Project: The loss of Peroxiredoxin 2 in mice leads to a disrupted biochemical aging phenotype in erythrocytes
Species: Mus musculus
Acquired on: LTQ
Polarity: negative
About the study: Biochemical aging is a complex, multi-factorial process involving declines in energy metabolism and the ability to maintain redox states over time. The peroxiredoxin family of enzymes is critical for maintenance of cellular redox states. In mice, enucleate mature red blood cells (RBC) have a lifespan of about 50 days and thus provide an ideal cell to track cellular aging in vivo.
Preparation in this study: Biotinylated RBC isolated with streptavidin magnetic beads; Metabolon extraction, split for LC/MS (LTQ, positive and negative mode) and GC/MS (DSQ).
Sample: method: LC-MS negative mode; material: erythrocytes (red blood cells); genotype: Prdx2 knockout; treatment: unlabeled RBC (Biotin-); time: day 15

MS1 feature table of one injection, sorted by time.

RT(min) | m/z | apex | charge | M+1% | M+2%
4.37 | 338.1 | 1.6e3 | - | - | -
4.37 | 314.4 | 1.6e3 | - | - | -
4.37 | 531.5 | 1.5e3 | - | - | -
4.37 | 372.0 | 1.4e3 | - | - | -
4.38 | 156.3 | 3.6e3 | - | - | -
4.38 | 431.4 | 2.0e3 | - | - | -
4.38 | 385.0 | 1.7e3 | - | - | -
4.38 | 260.1 | 1.6e3 | - | - | -
4.39 | 463.0 | 2.5e3 | - | - | -
4.39 | 436.6 | 2.4e3 | - | - | -
4.39 | 524.8 | 2.3e3 | - | - | -
4.39 | 420.5 | 1.9e3 | - | - | -
4.39 | 585.9 | 1.8e3 | - | - | -
4.39 | 607.8 | 1.6e3 | - | - | -
4.39 | 584.4 | 1.5e3 | - | - | -
4.39 | 385.8 | 1.4e3 | - | - | -
4.40 | 313.1 | 5.7e3 | - | - | -
4.40 | 316.6 | 4.1e3 | - | - | -
4.40 | 272.6 | 2.6e3 | - | - | -
4.40 | 485.7 | 2.4e3 | - | - | -
4.40 | 502.3 | 2.0e3 | - | - | -
4.40 | 602.6 | 2.0e3 | - | - | -
4.40 | 251.8 | 1.9e3 | - | - | -
4.40 | 498.6 | 1.8e3 | - | - | -
4.40 | 521.6 | 1.7e3 | - | - | -
4.40 | 434.6 | 1.5e3 | - | - | -
4.40 | 405.7 | 1.3e3 | - | - | -
4.40 | 404.5 | 1.3e3 | - | - | -
4.40 | 374.8 | 5.3e3 | - | - | -
4.40 | 370.8 | 2.9e3 | - | - | -
4.40 | 315.1 | 2.3e3 | - | - | -
4.40 | 376.5 | 2.1e3 | - | - | -
4.40 | 564.4 | 1.9e3 | - | - | -
4.40 | 629.9 | 1.9e3 | - | - | -
4.40 | 736.6 | 1.6e3 | - | - | -
4.40 | 304.2 | 1.5e3 | - | - | -
4.40 | 288.9 | 1.5e3 | - | - | -
4.40 | 449.6 | 1.4e3 | - | - | -
4.41 | 144.3 | 5.3e3 | - | - | -
4.41 | 440.7 | 2.9e3 | - | - | -
4.41 | 523.7 | 1.9e3 | - | - | -
4.41 | 673.3 | 1.4e3 | - | - | -
4.41 | 413.5 | 1.4e3 | - | - | -
4.41 | 445.0 | 1.3e3 | - | - | -
4.42 | 484.6 | 2.6e3 | - | - | -
4.42 | 368.8 | 2.4e3 | - | - | -
4.42 | 265.3 | 2.0e3 | - | - | -
4.42 | 344.2 | 1.6e3 | - | - | -
4.42 | 648.9 | 1.5e3 | - | - | -
4.42 | 676.7 | 1.4e3 | - | - | -
4.43 | 206.2 | 5.1e3 | - | - | -
4.43 | 250.3 | 3.8e3 | - | - | -
4.43 | 341.2 | 2.9e3 | - | - | -
4.43 | 326.5 | 2.8e3 | - | - | -
4.43 | 546.3 | 2.2e3 | - | - | -
4.43 | 396.5 | 2.1e3 | - | - | -
4.43 | 343.3 | 2.0e3 | - | - | -
4.43 | 626.4 | 2.0e3 | 1 | 53 | -
4.43 | 828.8 | 1.6e3 | - | - | -
4.43 | 585.1 | 1.4e3 | - | - | -
4.43 | 634.9 | 1.3e3 | - | - | -
4.43 | 372.5 | 3.7e3 | 1 | 40 | -
4.43 | 417.8 | 2.7e3 | - | - | -
4.43 | 424.7 | 1.5e3 | - | - | -
4.43 | 390.4 | 1.4e3 | - | - | -
4.44 | 329.9 | 2.2e3 | - | - | -
4.44 | 478.7 | 1.8e3 | - | - | -
4.44 | 366.5 | 1.6e3 | - | - | -
4.44 | 642.4 | 1.6e3 | - | - | -
4.45 | 257.2 | 1.0e4 | 1 | 27 | -
4.45 | 489.3 | 1.5e3 | - | - | -
4.46 | 347.2 | 5.5e3 | - | - | -
4.46 | 262.2 | 5.4e3 | - | - | -
4.46 | 432.0 | 3.6e3 | 1 | 36 | -
4.46 | 515.4 | 3.0e3 | - | - | -
4.46 | 286.2 | 2.9e3 | - | - | -
4.46 | 363.0 | 2.5e3 | - | - | -
4.46 | 518.3 | 2.2e3 | - | - | -
4.46 | 263.3 | 1.9e3 | - | - | -
4.46 | 371.2 | 1.8e3 | - | - | -
4.46 | 431.1 | 1.7e3 | - | - | -
4.46 | 246.1 | 1.7e3 | - | - | -
4.46 | 472.4 | 1.6e3 | - | - | -
4.46 | 479.7 | 1.4e3 | - | - | -
4.46 | 239.1 | 1.0e4 | - | - | -
4.46 | 361.9 | 6.2e3 | - | - | -
4.46 | 327.0 | 3.1e3 | - | - | -
4.46 | 140.3 | 2.6e3 | - | - | -
4.46 | 399.8 | 2.0e3 | - | - | -
4.46 | 621.6 | 1.9e3 | 1 | 61 | -
4.47 | 577.3 | 1.8e3 | - | - | -
4.47 | 408.2 | 1.7e3 | - | - | -
4.47 | 323.1 | 1.7e3 | - | - | -
4.48 | 325.3 | 2.7e3 | - | - | -
4.48 | 142.2 | 2.3e3 | - | - | -
4.48 | 524.7 | 2.1e3 | - | - | -
4.48 | 461.7 | 2.0e3 | - | - | -
4.48 | 528.1 | 1.9e3 | - | - | -
4.48 | 372.1 | 1.9e3 | - | - | -
4.48 | 435.1 | 1.8e3 | - | - | -
4.48 | 539.9 | 1.6e3 | - | - | -
4.48 | 359.2 | 1.3e3 | - | - | -
4.49 | 345.0 | 2.3e3 | - | - | -
4.49 | 310.3 | 2.0e3 | - | - | -
4.49 | 395.0 | 2.0e3 | - | - | -
4.49 | 414.5 | 1.9e3 | - | - | -
4.49 | 427.4 | 1.7e3 | - | - | -
4.49 | 520.1 | 1.7e3 | - | - | -
4.49 | 428.6 | 1.6e3 | - | - | -
4.49 | 433.7 | 1.5e3 | - | - | -
4.49 | 468.7 | 1.4e3 | - | - | -
4.49 | 389.6 | 1.3e3 | - | - | -
4.49 | 331.2 | 3.7e3 | - | - | -
4.49 | 477.4 | 1.7e3 | - | - | -
4.49 | 507.0 | 1.7e3 | - | - | -
4.49 | 598.2 | 1.4e3 | - | - | -
4.49 | 444.1 | 1.3e3 | - | - | -
4.49 | 513.4 | 1.3e3 | - | - | -
4.50 | 440.4 | 4.6e3 | - | - | -
4.50 | 364.2 | 4.1e3 | - | - | -
4.50 | 365.4 | 3.3e3 | - | - | -
4.50 | 249.2 | 2.4e3 | - | - | -
4.50 | 477.9 | 2.1e3 | - | - | -
4.50 | 396.9 | 1.8e3 | - | - | -
4.50 | 393.8 | 1.8e3 | - | - | -
4.50 | 491.8 | 1.7e3 | - | - | -
4.50 | 561.7 | 1.7e3 | - | - | -
4.50 | 493.0 | 1.5e3 | - | - | -
4.50 | 426.0 | 1.3e3 | - | - | -
4.51 | 446.2 | 2.2e3 | - | - | -
4.51 | 463.8 | 1.7e3 | - | - | -
4.51 | 586.4 | 1.6e3 | - | - | -
4.51 | 374.5 | 1.5e3 | - | - | -
4.51 | 504.2 | 1.4e3 | - | - | -
4.51 | 424.3 | 1.4e3 | - | - | -
4.52 | 293.1 | 7.0e3 | - | - | -
4.52 | 356.7 | 5.9e3 | - | - | -
4.52 | 503.4 | 1.8e3 | - | - | -
4.52 | 641.1 | 1.4e3 | - | - | -
4.52 | 584.7 | 1.3e3 | - | - | -
4.52 | 508.2 | 1.3e3 | - | - | -
4.52 | 144.3 | 6.7e3 | - | - | -
4.52 | 501.8 | 2.2e3 | - | - | -
4.52 | 351.4 | 1.8e3 | - | - | -
4.52 | 391.0 | 1.6e3 | - | - | -
4.52 | 345.7 | 1.5e3 | - | - | -
4.52 | 546.6 | 1.5e3 | - | - | -
4.52 | 423.2 | 1.3e3 | - | - | -
4.52 | 520.8 | 1.3e3 | - | - | -
4.53 | 457.1 | 1.4e4 | - | - | -
4.53 | 333.5 | 3.4e3 | - | - | -
4.53 | 413.6 | 2.4e3 | - | - | -
4.53 | 388.1 | 2.0e3 | - | - | -
4.53 | 586.0 | 1.5e3 | - | - | -
4.53 | 352.3 | 1.5e3 | - | - | -
4.53 | 406.7 | 1.5e3 | - | - | -
4.54 | 328.8 | 5.2e3 | - | - | -
4.54 | 412.6 | 2.0e3 | - | - | -
4.54 | 362.5 | 1.7e3 | - | - | -
4.54 | 579.2 | 1.5e3 | - | - | -
4.54 | 677.1 | 1.4e3 | - | - | -
4.54 | 612.6 | 1.4e3 | - | - | -
4.55 | 311.2 | 9.3e3 | - | - | -
4.55 | 440.7 | 4.4e3 | - | - | -
4.55 | 264.9 | 2.7e3 | - | - | -
4.55 | 273.0 | 2.6e3 | - | - | -
4.55 | 280.4 | 2.6e3 | - | - | -
4.55 | 343.6 | 2.0e3 | - | - | -
4.55 | 263.9 | 1.8e3 | - | - | -
4.55 | 342.3 | 1.6e3 | - | - | -
4.55 | 522.2 | 1.6e3 | - | - | -
4.55 | 348.6 | 1.6e3 | - | - | -
4.55 | 382.6 | 1.4e3 | - | - | -
4.55 | 431.6 | 1.3e3 | - | - | -
4.55 | 250.3 | 4.3e3 | - | - | -
4.55 | 408.7 | 2.1e3 | - | - | -
4.55 | 578.8 | 2.0e3 | - | - | -
4.55 | 624.4 | 2.0e3 | - | - | -
4.55 | 514.4 | 1.9e3 | - | - | -
4.55 | 446.6 | 1.8e3 | - | - | -
4.55 | 381.3 | 1.6e3 | - | - | -
4.55 | 688.4 | 1.4e3 | - | - | -
4.55 | 635.4 | 1.3e3 | - | - | -
4.56 | 174.3 | 1.4e4 | - | - | -
4.56 | 578.0 | 3.1e3 | - | - | -
4.56 | 417.3 | 2.4e3 | - | - | -
4.56 | 456.2 | 2.3e3 | - | - | -
4.56 | 384.7 | 2.0e3 | - | - | -
4.56 | 467.9 | 1.9e3 | - | - | -
4.56 | 432.7 | 1.8e3 | - | - | -
4.56 | 588.1 | 1.7e3 | - | - | -
4.56 | 276.5 | 1.6e3 | - | - | -
4.56 | 380.0 | 1.6e3 | - | - | -
4.56 | 426.6 | 1.5e3 | - | - | -
4.56 | 495.8 | 1.5e3 | - | - | -
4.56 | 689.7 | 1.5e3 | - | - | -
4.56 | 580.1 | 1.4e3 | - | - | -
4.57 | 704.9 | 3.5e3 | - | - | -
4.57 | 348.4 | 1.9e3 | - | - | -
4.57 | 517.3 | 1.8e3 | - | - | -
4.57 | 434.1 | 1.6e3 | - | - | -
4.58 | 457.2 | 1.1e4 | - | - | -
4.58 | 350.6 | 2.3e3 | - | - | -
4.58 | 476.4 | 2.2e3 | - | - | -
4.58 | 459.3 | 1.8e3 | - | - | -
4.58 | 570.6 | 1.5e3 | - | - | -
4.59 | 239.1 | 6.2e3 | - | - | -
4.59 | 300.4 | 2.6e3 | - | - | -
4.59 | 240.2 | 2.3e3 | - | - | -
4.59 | 522.8 | 1.9e3 | - | - | -
4.59 | 332.3 | 1.9e3 | - | - | -
4.59 | 435.6 | 1.7e3 | - | - | -
4.59 | 307.2 | 1.6e3 | - | - | -
4.59 | 346.2 | 1.4e3 | - | - | -
4.59 | 339.4 | 3.1e3 | - | - | -
4.59 | 315.6 | 2.8e3 | - | - | -
4.59 | 518.4 | 2.4e3 | - | - | -
4.59 | 366.5 | 2.2e3 | - | - | -
4.59 | 540.3 | 2.1e3 | - | - | -
4.59 | 428.7 | 1.8e3 | - | - | -
4.59 | 452.2 | 1.7e3 | - | - | -
4.59 | 453.1 | 1.5e3 | - | - | -
4.59 | 712.4 | 1.3e3 | - | - | -
4.60 | 203.1 | 4.0e3 | - | - | -
4.60 | 372.7 | 3.9e3 | - | - | -
4.60 | 321.3 | 2.6e3 | - | - | -
4.60 | 398.7 | 2.5e3 | - | - | -
4.60 | 671.9 | 2.0e3 | - | - | -
4.60 | 376.2 | 1.9e3 | - | - | -
4.60 | 292.2 | 1.5e3 | - | - | -
4.60 | 371.1 | 1.5e3 | - | - | -
4.60 | 414.9 | 1.4e3 | - | - | -
4.60 | 674.0 | 1.4e3 | - | - | -
4.60 | 324.3 | 1.3e3 | - | - | -
4.60 | 729.6 | 1.3e3 | - | - | -
4.60 | 407.6 | 1.3e3 | - | - | -
4.61 | 262.2 | 3.0e3 | - | - | -
4.61 | 615.8 | 2.5e3 | - | - | -
4.61 | 325.3 | 2.3e3 | - | - | -
4.61 | 654.3 | 1.9e3 | - | - | -
4.61 | 534.5 | 1.9e3 | - | - | -
4.61 | 608.3 | 1.8e3 | - | - | -
4.61 | 625.1 | 1.8e3 | - | - | -
4.61 | 437.7 | 1.4e3 | - | - | -
4.61 | 352.7 | 1.4e3 | - | - | -
4.61 | 374.0 | 1.4e3 | - | - | -
4.62 | 632.1 | 5.1e3 | 1 | 45 | -
4.62 | 342.9 | 2.6e3 | - | - | -
4.62 | 429.2 | 2.5e3 | - | - | -
4.62 | 389.2 | 1.7e3 | - | - | -
4.62 | 564.5 | 1.6e3 | - | - | -
4.62 | 687.9 | 1.5e3 | - | - | -
4.62 | 412.1 | 1.4e3 | - | - | -
4.62 | 329.3 | 3.9e3 | - | - | -
4.62 | 363.4 | 2.8e3 | - | - | -
4.62 | 314.6 | 2.8e3 | - | - | -
4.62 | 226.2 | 2.7e3 | - | - | -
4.62 | 492.5 | 2.5e3 | - | - | -
4.62 | 416.5 | 1.5e3 | - | - | -
4.62 | 290.6 | 1.5e3 | - | - | -
4.62 | 504.0 | 1.5e3 | - | - | -
4.63 | 858.9 | 2.2e3 | - | - | -
4.63 | 685.1 | 1.6e3 | - | - | -
4.63 | 472.9 | 1.5e3 | - | - | -
4.63 | 466.3 | 1.4e3 | - | - | -
4.64 | 578.6 | 2.4e3 | - | - | -
4.64 | 394.9 | 1.6e3 | - | - | -
4.64 | 566.6 | 1.6e3 | - | - | -
4.64 | 861.1 | 1.5e3 | - | - | -
4.64 | 388.7 | 1.5e3 | - | - | -
4.64 | 610.5 | 1.3e3 | - | - | -
4.65 | 376.9 | 6.7e3 | 1 | 36 | -
4.65 | 329.0 | 6.1e3 | - | - | -
4.65 | 265.3 | 3.6e3 | - | - | -
4.65 | 338.9 | 3.6e3 | - | - | -
4.65 | 324.9 | 2.9e3 | - | - | -
4.65 | 591.9 | 2.7e3 | - | - | -
4.65 | 572.1 | 2.2e3 | - | - | -
4.65 | 673.2 | 2.1e3 | - | - | -
4.65 | 588.0 | 2.0e3 | - | - | -
4.65 | 620.5 | 1.8e3 | - | - | -
4.65 | 427.8 | 1.7e3 | - | - | -
4.65 | 523.9 | 1.7e3 | - | - | -
4.65 | 335.9 | 1.7e3 | - | - | -
4.65 | 692.9 | 1.6e3 | - | - | -
4.65 | 567.4 | 1.5e3 | - | - | -
4.65 | 433.6 | 1.5e3 | - | - | -
4.65 | 702.6 | 1.4e3 | - | - | -
4.65 | 326.6 | 3.2e3 | - | - | -
4.65 | 386.8 | 2.5e3 | - | - | -
4.65 | 398.7 | 2.3e3 | - | - | -
4.65 | 272.3 | 2.2e3 | - | - | -
4.65 | 499.7 | 1.9e3 | - | - | -
4.65 | 587.0 | 1.9e3 | - | - | -
4.65 | 622.4 | 1.8e3 | - | - | -
4.65 | 544.5 | 1.7e3 | - | - | -
4.65 | 710.2 | 1.6e3 | - | - | -
4.65 | 423.4 | 1.5e3 | - | - | -
4.65 | 688.4 | 1.5e3 | - | - | -
4.65 | 481.6 | 1.4e3 | - | - | -
4.65 | 679.4 | 1.3e3 | - | - | -
4.66 | 266.4 | 7.4e3 | - | - | -
4.66 | 333.8 | 3.6e3 | - | - | -
4.66 | 416.9 | 2.5e3 | - | - | -
4.66 | 552.9 | 2.1e3 | - | - | -
4.66 | 447.8 | 1.6e3 | - | - | -
4.66 | 565.3 | 1.5e3 | - | - | -
4.66 | 482.8 | 1.3e3 | - | - | -
4.67 | 415.4 | 3.4e3 | - | - | -
4.67 | 502.5 | 3.0e3 | - | - | -
4.67 | 378.9 | 2.2e3 | - | - | -
4.67 | 322.9 | 2.1e3 | - | - | -
4.67 | 562.2 | 1.7e3 | - | - | -
4.67 | 287.3 | 1.7e3 | - | - | -
4.67 | 526.6 | 1.6e3 | - | - | -
4.67 | 402.2 | 1.6e3 | - | - | -
4.67 | 354.2 | 1.5e3 | - | - | -
4.67 | 403.2 | 1.5e3 | - | - | -
4.67 | 632.8 | 1.4e3 | - | - | -
4.67 | 736.4 | 1.3e3 | - | - | -
4.67 | 384.4 | 2.2e3 | - | - | -
4.67 | 575.4 | 2.0e3 | - | - | -
4.67 | 568.6 | 1.8e3 | - | - | -
4.67 | 286.4 | 1.8e3 | - | - | -
4.67 | 670.8 | 1.7e3 | - | - | -
4.67 | 618.6 | 1.7e3 | - | - | -
4.67 | 584.0 | 1.5e3 | - | - | -
4.67 | 585.6 | 1.5e3 | - | - | -
4.67 | 426.1 | 1.4e3 | - | - | -
4.67 | 493.8 | 1.3e3 | - | - | -
4.68 | 418.2 | 6.3e3 | - | - | -
4.68 | 331.3 | 4.2e3 | - | - | -
4.68 | 273.3 | 2.1e3 | - | - | -
4.68 | 606.9 | 1.8e3 | - | - | -
4.68 | 340.5 | 1.7e3 | - | - | -
4.68 | 324.4 | 1.6e3 | - | - | -
4.68 | 571.2 | 1.5e3 | - | - | -
4.68 | 361.8 | 1.4e3 | - | - | -
4.69 | 436.9 | 3.0e3 | - | - | -
4.69 | 456.5 | 2.6e3 | - | - | -
4.69 | 355.1 | 2.6e3 | - | - | -
4.69 | 222.2 | 2.4e3 | - | - | -
4.69 | 461.0 | 2.1e3 | - | - | -
4.69 | 470.3 | 2.0e3 | - | - | -
4.69 | 762.5 | 1.8e3 | - | - | -
4.69 | 288.2 | 1.6e3 | - | - | -
4.69 | 489.7 | 1.6e3 | - | - | -
4.69 | 624.7 | 1.5e3 | - | - | -
4.69 | 306.7 | 1.4e3 | - | - | -
4.69 | 469.0 | 1.3e3 | - | - | -
4.70 | 272.8 | 4.8e3 | - | - | -
4.70 | 328.4 | 3.7e3 | - | - | -
4.70 | 286.8 | 3.1e3 | - | - | -
4.70 | 606.1 | 2.5e3 | - | - | -
4.70 | 342.5 | 2.5e3 | - | - | -
4.70 | 546.3 | 2.4e3 | - | - | -
4.70 | 353.2 | 2.3e3 | - | - | -
4.70 | 539.4 | 2.2e3 | - | - | -
4.70 | 406.9 | 1.7e3 | - | - | -
4.70 | 414.4 | 1.5e3 | - | - | -
4.70 | 409.8 | 1.5e3 | - | - | -
4.70 | 750.7 | 1.5e3 | - | - | -
4.70 | 480.7 | 1.4e3 | - | - | -
4.70 | 259.3 | 1.4e3 | - | - | -
4.70 | 323.5 | 1.4e3 | - | - | -
4.70 | 508.1 | 1.3e3 | - | - | -
4.70 | 524.1 | 1.2e4 | 1 | 21 | 11
4.70 | 396.5 | 2.3e3 | - | - | -
4.70 | 504.8 | 2.2e3 | - | - | -
4.70 | 432.4 | 2.2e3 | - | - | -
4.70 | 370.4 | 2.1e3 | - | - | -
4.70 | 503.9 | 2.0e3 | - | - | -
4.70 | 592.2 | 2.0e3 | - | - | -
4.70 | 308.6 | 1.8e3 | - | - | -
4.70 | 638.7 | 1.7e3 | - | - | -
4.70 | 582.6 | 1.4e3 | - | - | -
4.71 | 330.6 | 7.6e3 | - | - | -
4.71 | 542.0 | 2.3e3 | - | - | -
4.71 | 546.6 | 2.0e3 | - | - | -
4.71 | 504.5 | 1.9e3 | - | - | -
4.71 | 398.1 | 1.6e3 | - | - | -
4.71 | 594.2 | 1.5e3 | - | - | -
4.71 | 630.1 | 1.4e3 | - | - | -
4.72 | 192.2 | 4.2e3 | - | - | -
4.72 | 439.9 | 3.1e3 | - | - | -
4.72 | 556.0 | 2.2e3 | - | - | -
4.72 | 681.1 | 1.8e3 | - | - | -
4.72 | 655.6 | 1.6e3 | - | - | -
4.72 | 756.5 | 1.5e3 | - | - | -
4.72 | 276.3 | 1.5e3 | - | - | -
4.73 | 400.9 | 5.0e3 | - | - | -
4.73 | 435.9 | 2.7e3 | - | - | -
4.73 | 274.2 | 1.8e3 | - | - | -
4.73 | 627.1 | 1.8e3 | - | - | -
4.73 | 454.4 | 1.7e3 | - | - | -
4.73 | 433.3 | 1.7e3 | - | - | -
4.73 | 583.3 | 1.5e3 | - | - | -
4.73 | 302.4 | 2.0e3 | - | - | -
4.73 | 337.0 | 1.8e3 | - | - | -
4.73 | 435.4 | 1.7e3 | - | - | -
